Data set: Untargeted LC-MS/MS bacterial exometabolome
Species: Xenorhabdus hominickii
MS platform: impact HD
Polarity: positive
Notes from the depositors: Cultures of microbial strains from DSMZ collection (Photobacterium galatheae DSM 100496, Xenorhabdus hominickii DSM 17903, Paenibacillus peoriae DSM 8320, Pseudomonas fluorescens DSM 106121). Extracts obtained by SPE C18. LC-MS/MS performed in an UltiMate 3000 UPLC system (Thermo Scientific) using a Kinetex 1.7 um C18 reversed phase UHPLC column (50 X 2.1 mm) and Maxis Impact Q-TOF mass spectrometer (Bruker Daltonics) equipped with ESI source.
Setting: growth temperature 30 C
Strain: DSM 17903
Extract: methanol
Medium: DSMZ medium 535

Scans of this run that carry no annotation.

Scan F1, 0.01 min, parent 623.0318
623.033;1.000 540.003;0.812 558.014;0.320 477.983;0.297 475.988;0.197 393.960;0.180 455.980;0.158 415.963;0.120 413.968;0.104 541.004;0.096 351.947;0.076 331.939;0.075 457.978;0.046 395.957;0.038

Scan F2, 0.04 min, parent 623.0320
623.032;1.000 540.003;0.896 477.984;0.358 558.013;0.302 475.987;0.196 393.960;0.166 455.980;0.147 415.963;0.130 413.966;0.115 541.005;0.110 331.939;0.088 351.947;0.073 457.978;0.057 353.943;0.054 289.926;0.049

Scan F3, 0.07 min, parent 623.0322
623.032;1.000 540.002;0.957 477.983;0.375 558.013;0.327 475.988;0.189 455.981;0.187 393.960;0.182 415.964;0.149 413.967;0.141 541.003;0.104 331.940;0.091 351.947;0.067 289.926;0.060 457.976;0.052 395.955;0.048 478.982;0.043

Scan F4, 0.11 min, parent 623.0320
623.032;1.000 540.003;0.809 477.983;0.345 558.014;0.296 475.988;0.184 455.980;0.148 393.961;0.145 415.964;0.106 413.967;0.105 541.006;0.098 331.939;0.079 351.949;0.072 289.925;0.047 353.944;0.045 457.975;0.039

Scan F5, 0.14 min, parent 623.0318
623.032;1.000 540.003;0.876 477.983;0.386 558.014;0.324 475.988;0.199 393.961;0.177 455.981;0.172 415.964;0.133 413.966;0.121 331.939;0.102 541.005;0.099 351.947;0.074 457.976;0.062 289.924;0.048 353.942;0.047 478.982;0.046

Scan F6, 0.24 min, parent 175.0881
70.013;1.000 130.059;0.328 116.029;0.180 175.088;0.082 112.045;0.076 72.030;0.053 70.998;0.052 71.017;0.038 60.000;0.035 158.060;0.034 73.974;0.031

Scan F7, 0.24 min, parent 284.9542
209.066;1.000 181.068;0.874 104.949;0.529 120.926;0.505 208.082;0.159 268.121;0.153 83.995;0.143 251.091;0.142 139.013;0.132 136.038;0.126 138.054;0.123 226.096;0.105 219.059;0.082 70.012;0.071 151.018;0.069 202.941;0.061 210.070;0.061 98.015;0.053 180.079;0.051 115.047;0.048 152.024;0.048 155.047;0.048 182.071;0.046 225.112;0.041 160.002;0.041 136.902;0.037 193.083;0.037 216.024;0.036

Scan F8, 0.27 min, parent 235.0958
110.029;1.000 235.096;0.488 162.070;0.130 217.083;0.083 82.004;0.079 207.098;0.076 92.999;0.059 154.039;0.058 70.013;0.053 83.012;0.051 111.032;0.048 121.000;0.035 166.030;0.035

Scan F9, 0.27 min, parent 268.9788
104.949;1.000 110.029;0.352 156.043;0.223 153.032;0.221 195.049;0.148 175.088;0.103 116.029;0.084 186.964;0.082 125.032;0.075 211.081;0.074 70.012;0.071 112.044;0.070 255.128;0.046 111.031;0.037 151.089;0.035 98.014;0.032 212.076;0.031

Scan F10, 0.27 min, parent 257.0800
176.035;1.000 155.048;0.431 257.078;0.322 84.032;0.206 199.080;0.180 181.067;0.179 98.016;0.134 125.031;0.118 98.930;0.106 104.951;0.095 214.101;0.093 177.036;0.087 116.946;0.080 195.084;0.079 123.015;0.070 83.997;0.068 196.087;0.065 127.047;0.060 197.077;0.054 137.032;0.053 130.049;0.052 153.066;0.050 129.063;0.044 160.003;0.044 134.962;0.038 178.069;0.037 110.029;0.036 139.014;0.035

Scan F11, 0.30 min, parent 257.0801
257.080;1.000 84.033;0.571 110.029;0.338 129.063;0.231 155.048;0.197 130.048;0.178 86.049;0.124 176.036;0.109 98.930;0.108 116.945;0.087 199.079;0.081 98.015;0.079 147.078;0.075 181.066;0.059 83.996;0.059 83.011;0.058 195.084;0.055 196.085;0.052 156.042;0.047 92.999;0.045 126.031;0.044 134.959;0.040 214.109;0.040 123.013;0.038 125.032;0.033 70.013;0.033 112.034;0.033 197.136;0.033

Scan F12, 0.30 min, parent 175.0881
70.013;1.000 130.059;0.254 116.030;0.131 84.032;0.086 175.088;0.059 112.044;0.055 110.029;0.041

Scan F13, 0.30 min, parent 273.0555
70.013;1.000 116.030;0.977 136.024;0.897 175.088;0.850 153.032;0.607 213.098;0.558 112.044;0.498 255.124;0.426 110.029;0.423 195.049;0.381 98.015;0.348 125.032;0.322 158.059;0.316 195.084;0.291 232.079;0.286 84.032;0.268 196.068;0.262 178.026;0.227 212.081;0.220 238.097;0.189 157.073;0.182 130.059;0.142 86.048;0.124 202.080;0.118 151.088;0.114 204.079;0.102 211.080;0.102 256.127;0.100

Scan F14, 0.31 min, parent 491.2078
257.080;1.000 258.083;0.149 365.204;0.052 448.247;0.031

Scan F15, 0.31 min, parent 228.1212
125.031;1.000 209.102;0.762 154.039;0.558 181.104;0.166 169.066;0.144 70.013;0.140 84.032;0.133 141.066;0.130 210.106;0.119 98.015;0.089 153.032;0.086 126.035;0.083 112.034;0.071 226.131;0.059 155.044;0.043 136.074;0.038

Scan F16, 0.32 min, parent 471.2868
244.107;1.000 235.096;0.847 147.041;0.313 129.064;0.167 245.110;0.136 236.099;0.116 227.079;0.074 130.011;0.064 471.287;0.055 70.013;0.043 84.032;0.041

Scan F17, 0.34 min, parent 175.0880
70.013;1.000 84.032;0.501 130.060;0.382 110.029;0.268 116.029;0.174 85.036;0.094 98.930;0.085 112.045;0.081 129.062;0.076 175.088;0.073 71.019;0.062 92.996;0.061 83.011;0.060 95.017;0.049 151.090;0.047 141.030;0.047 135.054;0.046 72.027;0.035 132.920;0.033 131.933;0.032 158.063;0.031 83.995;0.031

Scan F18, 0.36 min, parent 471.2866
244.107;1.000 235.096;0.532 147.041;0.323 129.064;0.174 245.110;0.135 227.079;0.083 236.099;0.069 130.011;0.064 471.288;0.062 70.013;0.047 84.033;0.041 257.080;0.034

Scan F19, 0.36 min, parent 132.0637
86.049;1.000 110.029;0.330 92.999;0.125 95.016;0.079 122.031;0.068 80.994;0.064 82.006;0.048 83.011;0.044 84.033;0.044 111.980;0.037 87.052;0.034 69.017;0.032

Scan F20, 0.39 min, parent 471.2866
244.107;1.000 235.096;0.365 147.041;0.307 129.063;0.184 245.110;0.132 254.139;0.081 227.079;0.080 130.011;0.062 471.287;0.054 236.098;0.053 257.080;0.050 84.032;0.042 70.013;0.041 183.120;0.030

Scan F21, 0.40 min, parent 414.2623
129.063;1.000 299.191;0.674 84.032;0.466 116.030;0.383 281.179;0.355 183.120;0.304 200.112;0.304 215.113;0.254 155.084;0.214 271.194;0.210 182.099;0.164 282.165;0.157 414.263;0.154 183.083;0.120 264.150;0.114 300.193;0.113 172.114;0.108 101.063;0.097 130.067;0.078 143.082;0.065 236.152;0.060 180.083;0.054 110.029;0.048 70.013;0.047 184.121;0.040 72.029;0.039 152.021;0.036 272.198;0.035

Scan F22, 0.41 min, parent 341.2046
129.064;1.000 244.143;0.657 110.029;0.377 84.033;0.356 147.078;0.267 341.205;0.209 116.029;0.208 70.013;0.193 183.120;0.189 227.088;0.113 86.049;0.111 230.091;0.109 130.048;0.101 244.107;0.090 147.041;0.087 195.048;0.085 245.146;0.080 157.101;0.077 138.090;0.074 226.131;0.072 213.098;0.066 200.148;0.063 155.049;0.062 98.015;0.060 195.085;0.059 210.135;0.058 166.029;0.047 185.062;0.047

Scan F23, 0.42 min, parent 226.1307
125.032;1.000 209.102;0.880 154.039;0.598 84.032;0.240 70.013;0.187 181.104;0.171 153.032;0.099 181.067;0.086 112.033;0.085 127.047;0.084 211.117;0.079 210.106;0.068 138.090;0.067 98.015;0.066 126.035;0.061 226.131;0.060 99.047;0.058 183.120;0.058 110.029;0.056 129.063;0.046 83.996;0.044 155.043;0.041 112.993;0.040 136.075;0.038 86.049;0.038 84.992;0.032

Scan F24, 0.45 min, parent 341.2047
129.064;1.000 84.032;0.363 183.120;0.229 116.029;0.190 110.029;0.137 244.144;0.083 138.091;0.081 200.148;0.077 210.134;0.076 228.147;0.073 70.013;0.061 230.089;0.047 227.088;0.039 86.049;0.037 147.078;0.036 215.114;0.035 101.063;0.032 130.066;0.030

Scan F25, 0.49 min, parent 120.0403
103.010;1.000 91.008;0.497 105.001;0.208 76.988;0.157 120.040;0.157 118.024;0.147 95.004;0.111 102.001;0.097 104.013;0.084 80.984;0.038 92.008;0.036

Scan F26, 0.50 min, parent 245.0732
181.067;1.000 120.040;0.536 125.031;0.385 116.030;0.166 153.068;0.084 166.054;0.080 70.013;0.075 182.070;0.074 103.010;0.059 110.029;0.057 121.044;0.057 104.009;0.049 84.032;0.040

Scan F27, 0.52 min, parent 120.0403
103.010;1.000 91.007;0.546 105.001;0.234 118.024;0.135 120.040;0.129 76.989;0.098 102.002;0.093 104.014;0.083 92.011;0.061 80.983;0.056 95.003;0.047 93.024;0.030

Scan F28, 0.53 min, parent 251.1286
195.085;1.000 110.029;0.457 167.086;0.294 125.032;0.193 136.024;0.126 178.104;0.123 251.129;0.099 98.015;0.085 194.100;0.049 223.131;0.041 166.029;0.039 70.013;0.037 122.057;0.030 154.039;0.030

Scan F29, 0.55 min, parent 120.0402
103.010;1.000 91.008;0.419 76.989;0.212 105.002;0.204 120.041;0.201 95.003;0.098 118.025;0.096 80.984;0.096 104.014;0.090 102.002;0.086 93.024;0.051 92.011;0.045 117.018;0.042 106.006;0.031

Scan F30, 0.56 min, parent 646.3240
244.143;1.000 646.323;0.667 201.059;0.354 332.113;0.218 315.187;0.185 147.077;0.130 245.146;0.123 226.130;0.102 314.102;0.098 129.063;0.096 173.061;0.091 110.029;0.080 104.009;0.072 366.202;0.059 403.155;0.055 643.312;0.054 251.129;0.054 446.237;0.043 203.070;0.041 528.243;0.039 333.117;0.039 628.313;0.037 644.307;0.036 215.113;0.036 183.047;0.034 202.063;0.034 266.140;0.032 244.107;0.030

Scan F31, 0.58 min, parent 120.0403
103.010;1.000 91.007;0.743 105.001;0.373 104.013;0.251 120.039;0.196 95.004;0.185 118.025;0.182 76.989;0.115 106.004;0.094 102.003;0.078 92.015;0.069 117.014;0.051 94.029;0.045 93.022;0.041

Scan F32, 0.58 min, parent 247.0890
181.067;1.000 116.029;0.999 125.032;0.510 70.013;0.322 104.009;0.292 110.029;0.208 199.080;0.141 84.032;0.118 182.069;0.111 153.068;0.093 171.045;0.085 60.956;0.080 121.044;0.055 120.041;0.054 117.033;0.051 129.063;0.035 169.066;0.031

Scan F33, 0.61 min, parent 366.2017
110.029;1.000 223.131;0.691 178.103;0.530 251.129;0.226 224.134;0.079 138.029;0.075 206.103;0.072 116.029;0.067 179.107;0.061 229.131;0.059 111.032;0.058 166.029;0.055 203.076;0.043 235.096;0.036 234.101;0.036 136.039;0.032 95.014;0.031

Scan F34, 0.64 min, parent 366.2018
110.029;1.000 223.131;0.721 178.103;0.548 251.129;0.242 229.131;0.085 224.134;0.084 138.029;0.074 116.029;0.072 166.029;0.070 111.032;0.066 206.102;0.060 179.106;0.059 235.097;0.052 203.076;0.043 234.101;0.040 136.039;0.039 86.048;0.036 95.015;0.034 252.130;0.032

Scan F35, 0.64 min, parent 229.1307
86.049;1.000 70.013;0.721 116.029;0.532 69.018;0.074 110.028;0.061 84.033;0.039 117.032;0.038 71.017;0.035 72.030;0.032

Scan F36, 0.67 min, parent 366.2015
110.029;1.000 223.131;0.778 178.104;0.556 251.129;0.255 224.134;0.093 229.131;0.084 138.029;0.075 179.107;0.070 206.102;0.066 116.030;0.063 235.096;0.055 111.031;0.054 166.029;0.050 234.101;0.040 86.049;0.038 95.014;0.035

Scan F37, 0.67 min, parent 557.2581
279.115;1.000 136.038;0.643 116.030;0.530 280.119;0.169 137.042;0.062 262.087;0.060 117.032;0.031

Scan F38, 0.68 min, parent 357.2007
244.107;1.000 147.041;0.704 141.066;0.300 136.038;0.255 130.012;0.253 70.013;0.208 86.049;0.204 227.079;0.190 211.082;0.183 116.029;0.168 129.063;0.149 84.032;0.106 169.066;0.103 245.110;0.099 130.048;0.090 357.201;0.084 226.095;0.079 183.118;0.067 131.080;0.066 279.114;0.057 147.077;0.054 83.996;0.049 211.119;0.045 113.065;0.044 148.043;0.036 110.028;0.033 303.046;0.031

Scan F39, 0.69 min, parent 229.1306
116.029;1.000 86.049;0.826 70.013;0.478 69.017;0.071 117.033;0.052 110.028;0.049 87.051;0.031

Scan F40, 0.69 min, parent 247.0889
116.029;1.000 70.013;0.305 104.009;0.259 110.029;0.236 125.031;0.189 199.080;0.134 181.067;0.104 60.956;0.091 84.032;0.083 182.051;0.054 171.046;0.051 117.032;0.043

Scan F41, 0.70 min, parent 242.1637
141.066;1.000 225.135;0.804 113.066;0.637 197.137;0.510 152.109;0.429 84.032;0.385 86.048;0.256 112.034;0.245 110.029;0.198 112.993;0.181 170.073;0.151 84.991;0.141 114.000;0.110 242.164;0.097 180.108;0.086 169.066;0.085 226.138;0.077 129.063;0.054 142.068;0.053 198.141;0.049 114.069;0.040 96.035;0.031 153.111;0.031

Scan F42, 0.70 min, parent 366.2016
110.029;1.000 223.131;0.729 178.103;0.563 251.129;0.249 138.029;0.080 206.102;0.079 224.134;0.078 179.106;0.068 111.032;0.065 229.131;0.062 116.029;0.054 235.096;0.037 95.015;0.035 86.049;0.033 166.029;0.032

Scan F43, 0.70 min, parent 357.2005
244.107;1.000 147.041;0.630 86.049;0.251 130.012;0.226 227.079;0.198 70.013;0.187 131.080;0.131 141.066;0.126 116.029;0.125 226.095;0.123 136.038;0.119 129.063;0.112 245.110;0.097 84.032;0.077 211.082;0.077 183.119;0.075 357.202;0.051 208.070;0.046 83.996;0.045 148.045;0.044 169.066;0.043 130.048;0.043 166.053;0.042 110.029;0.038 101.026;0.036 211.118;0.036 225.099;0.035 242.128;0.035

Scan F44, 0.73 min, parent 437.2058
156.043;1.000 110.029;0.576 437.207;0.300 86.049;0.115 157.046;0.089 391.198;0.038 269.141;0.038 111.032;0.035 169.028;0.031 203.076;0.031

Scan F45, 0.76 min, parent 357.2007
86.049;1.000 244.107;0.682 226.094;0.605 131.080;0.592 227.078;0.546 147.041;0.480 116.029;0.397 129.063;0.243 208.071;0.236 166.054;0.216 70.013;0.198 130.012;0.164 242.128;0.158 83.996;0.146 84.032;0.143 225.100;0.142 183.120;0.109 101.027;0.108 209.067;0.089 141.065;0.088 245.111;0.078 181.068;0.073 169.102;0.061 214.130;0.059 152.073;0.058 139.049;0.057 211.081;0.053 228.083;0.053

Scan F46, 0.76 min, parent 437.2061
156.043;1.000 110.029;0.564 437.207;0.290 86.049;0.167 116.029;0.111 188.042;0.099 230.134;0.085 229.130;0.084 157.046;0.076 189.045;0.068 231.145;0.042 190.047;0.040 269.141;0.036 391.198;0.036 117.033;0.033 111.032;0.031

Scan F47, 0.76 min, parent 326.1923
213.098;1.000 116.030;0.251 70.013;0.221 86.049;0.109 214.101;0.093 195.084;0.065 110.028;0.055 183.119;0.054 98.014;0.047 84.032;0.034 146.024;0.032 188.042;0.032 302.085;0.031

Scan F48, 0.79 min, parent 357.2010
86.049;1.000 226.095;0.684 131.080;0.622 227.079;0.507 244.107;0.458 116.029;0.426 147.041;0.312 208.070;0.274 166.054;0.193 83.996;0.181 242.128;0.176 225.099;0.165 130.012;0.116 129.064;0.109 70.013;0.100 101.027;0.098 209.067;0.086 152.072;0.085 169.101;0.081 214.130;0.078 181.066;0.071 84.033;0.065 87.052;0.062 197.101;0.058 228.083;0.058 141.065;0.056 183.119;0.056 83.012;0.051

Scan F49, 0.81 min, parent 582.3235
129.064;1.000 582.324;0.639 215.114;0.499 240.112;0.193 351.153;0.098 343.221;0.097 465.240;0.089 368.181;0.082 130.067;0.080 84.032;0.078 240.076;0.059 216.117;0.055 129.027;0.043 212.077;0.035 241.115;0.031

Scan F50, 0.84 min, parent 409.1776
188.042;1.000 146.024;0.248 205.070;0.217 189.045;0.139 159.059;0.064 144.045;0.054 245.092;0.032

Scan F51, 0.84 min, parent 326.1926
213.097;1.000 116.029;0.266 70.013;0.224 86.048;0.118 214.100;0.104 195.085;0.103 110.029;0.056 136.024;0.055 98.015;0.053 183.119;0.048 211.118;0.035 84.032;0.030
